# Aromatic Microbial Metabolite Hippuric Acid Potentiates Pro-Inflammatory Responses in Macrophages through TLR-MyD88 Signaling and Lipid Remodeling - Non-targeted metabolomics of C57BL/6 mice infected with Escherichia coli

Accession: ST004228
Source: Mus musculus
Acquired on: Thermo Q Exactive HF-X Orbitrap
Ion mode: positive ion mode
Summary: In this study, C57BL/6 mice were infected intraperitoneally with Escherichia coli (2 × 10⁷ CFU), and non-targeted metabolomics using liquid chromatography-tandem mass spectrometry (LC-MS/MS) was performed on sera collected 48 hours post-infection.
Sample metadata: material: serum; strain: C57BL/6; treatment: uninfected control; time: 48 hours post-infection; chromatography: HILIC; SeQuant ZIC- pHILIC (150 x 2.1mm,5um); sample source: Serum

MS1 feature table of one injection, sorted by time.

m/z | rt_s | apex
225.1491 | 85 | 7.9e5
251.0473 | 85 | 7.9e5
341.3533 | 85 | 7.5e5
225.1127 | 85 | 6.8e5
151.1486 | 85 | 6.3e5
339.2900 | 85 | 6.0e5
414.3223 | 85 | 4.3e5
315.2536 | 85 | 4.1e5
226.1444 | 85 | 3.9e5
269.2117 | 85 | 3.9e5
202.1079 | 85 | 3.7e5
337.2015 | 85 | 3.3e5
171.1385 | 85 | 2.8e5
356.2804 | 85 | 2.6e5
325.1401 | 86 | 4.1e6
241.1553 | 86 | 1.3e6
314.1473 | 86 | 1.0e6
284.2953 | 86 | 9.8e5
135.0808 | 86 | 9.5e5
121.0651 | 86 | 6.0e5
285.2907 | 86 | 5.4e5
193.1391 | 86 | 5.3e5
315.2047 | 86 | 5.0e5
330.1705 | 86 | 4.8e5
214.1443 | 86 | 4.5e5
199.0372 | 86 | 4.0e5
335.2222 | 86 | 3.6e5
310.2384 | 86 | 3.4e5
349.2016 | 86 | 3.3e5
379.2852 | 86 | 3.2e5
367.2122 | 86 | 2.8e5
447.3113 | 86 | 2.7e5
454.2928 | 87 | 4.6e6
372.3116 | 87 | 2.0e6
263.2375 | 87 | 2.0e6
381.2027 | 87 | 1.8e6
355.2849 | 87 | 1.7e6
235.1335 | 87 | 8.4e5
281.1389 | 87 | 7.5e5
245.2270 | 87 | 7.2e5
84.2842 | 87 | 7.0e5
399.3265 | 87 | 5.1e5
84.2850 | 87 | 4.9e5
374.5792 | 87 | 4.8e5
225.1855 | 87 | 4.7e5
460.2550 | 87 | 4.4e5
205.0865 | 87 | 4.0e5
283.1910 | 87 | 3.9e5
744.5554 | 87 | 3.4e5
326.3059 | 87 | 3.4e5
353.2694 | 87 | 3.4e5
464.2841 | 87 | 2.8e5
327.2535 | 87 | 2.6e5
415.2123 | 88 | 1.8e6
202.1444 | 88 | 1.0e6
149.0602 | 88 | 9.6e5
734.5711 | 88 | 3.7e5
362.2776 | 88 | 3.6e5
732.5554 | 88 | 3.5e5
570.2839 | 88 | 3.1e5
200.1287 | 89 | 1.3e6
280.1863 | 89 | 7.4e5
213.1491 | 89 | 7.2e5
387.1936 | 89 | 6.7e5
420.2773 | 89 | 5.7e5
357.3006 | 89 | 5.6e5
621.3047 | 89 | 5.4e5
253.1804 | 89 | 4.7e5
95.0495 | 89 | 4.4e5
546.2836 | 89 | 2.9e5
297.1703 | 89 | 2.9e5
83.0494 | 89 | 2.8e5
109.1015 | 90 | 2.7e6
121.1015 | 90 | 1.7e6
123.1172 | 90 | 1.5e6
107.0859 | 90 | 1.4e6
195.1385 | 90 | 1.2e6
417.3371 | 90 | 1.2e6
363.2171 | 90 | 1.1e6
387.1809 | 90 | 1.1e6
139.1122 | 90 | 8.1e5
404.2076 | 90 | 7.7e5
223.1334 | 90 | 7.5e5
163.1122 | 90 | 6.8e5
209.1542 | 90 | 5.5e5
241.1439 | 90 | 5.5e5
244.1549 | 90 | 5.3e5
265.2531 | 90 | 5.2e5
295.1910 | 90 | 4.7e5
251.1648 | 90 | 4.0e5
300.2903 | 90 | 3.6e5
408.3116 | 90 | 3.0e5
269.1389 | 90 | 3.0e5
316.2125 | 91 | 5.3e6
141.0914 | 91 | 1.3e6
153.0914 | 91 | 1.1e6
127.0757 | 91 | 6.3e5
267.1596 | 91 | 5.7e5
239.1284 | 91 | 5.3e5
111.0444 | 91 | 4.3e5
374.3271 | 91 | 3.3e5
113.0964 | 91 | 2.7e5
325.2014 | 91 | 2.5e5
243.1022 | 92 | 1.4e6
188.1286 | 92 | 9.1e5
246.1706 | 92 | 6.7e5
99.0807 | 92 | 5.9e5
340.0856 | 92 | 5.6e5
169.1228 | 92 | 5.0e5
177.1279 | 92 | 4.9e5
226.1807 | 92 | 4.4e5
306.1916 | 92 | 4.2e5
85.0651 | 92 | 4.1e5
244.1912 | 92 | 3.9e5
269.1752 | 92 | 3.6e5
290.1967 | 92 | 3.4e5
249.1491 | 92 | 2.8e5
360.2386 | 92 | 2.7e5
99.0444 | 94 | 1.2e6
139.0758 | 94 | 1.0e6
155.1071 | 94 | 9.6e5
209.1178 | 94 | 9.3e5
125.0965 | 94 | 8.6e5
228.1964 | 94 | 7.3e5
197.1178 | 94 | 5.9e5
484.2318 | 94 | 5.1e5
232.1549 | 94 | 3.7e5
334.1866 | 94 | 3.4e5
207.1021 | 94 | 3.1e5
167.1435 | 94 | 3.1e5
283.1182 | 94 | 2.9e5
194.1127 | 94 | 2.8e5
97.0651 | 95 | 3.0e6
111.0808 | 95 | 1.7e6
211.1335 | 95 | 1.0e6
184.0609 | 95 | 7.8e5
410.3273 | 95 | 7.0e5
304.2488 | 95 | 5.8e5
229.1440 | 95 | 5.1e5
244.1867 | 95 | 4.6e5
186.1130 | 95 | 3.7e5
211.0971 | 95 | 3.5e5
246.1342 | 95 | 3.2e5
320.2073 | 95 | 2.9e5
211.1698 | 95 | 2.8e5
123.0808 | 96 | 5.7e6
115.0757 | 96 | 1.7e6
137.0965 | 96 | 1.2e6
151.1122 | 96 | 9.3e5
113.0600 | 96 | 9.0e5
357.2793 | 96 | 7.3e5
215.1283 | 96 | 4.7e5
415.3213 | 96 | 4.6e5
165.1279 | 96 | 4.5e5
318.1917 | 96 | 4.4e5
336.2021 | 96 | 4.1e5
127.1121 | 96 | 3.9e5
105.0338 | 96 | 3.2e5
169.0864 | 97 | 2.3e6
361.2743 | 97 | 1.3e6
101.0600 | 97 | 1.1e6
262.1655 | 97 | 8.5e5
346.2230 | 97 | 7.2e5
271.1546 | 97 | 4.3e5
285.1702 | 97 | 3.7e5
109.0652 | 98 | 1.1e6
274.1655 | 98 | 5.4e5
290.1604 | 98 | 4.4e5
221.1177 | 98 | 3.6e5
269.2269 | 98 | 3.5e5
326.2696 | 98 | 3.2e5
274.2017 | 98 | 3.0e5
58.0385 | 99 | 2.2e6
419.7755 | 99 | 1.3e6
260.1862 | 99 | 8.3e5
268.1912 | 99 | 7.2e5
157.0864 | 99 | 4.8e5
304.1760 | 99 | 4.7e5
155.0707 | 99 | 4.6e5
271.1785 | 99 | 4.5e5
197.1542 | 99 | 4.3e5
311.1859 | 99 | 4.2e5
121.0288 | 99 | 4.1e5
323.0590 | 99 | 3.9e5
227.2011 | 99 | 3.6e5
227.1284 | 100 | 1.1e6
181.1228 | 100 | 1.1e6
192.1155 | 100 | 8.3e5
171.1020 | 100 | 7.8e5
298.1147 | 100 | 6.2e5
131.0706 | 100 | 5.6e5
213.1125 | 100 | 4.6e5
177.0915 | 100 | 3.8e5
86.0963 | 100 | 3.6e5
183.1385 | 101 | 5.1e5
546.2840 | 101 | 4.6e5
250.1807 | 101 | 4.5e5
603.2940 | 101 | 4.3e5
703.5765 | 103 | 2.5e6
571.3607 | 103 | 1.8e6
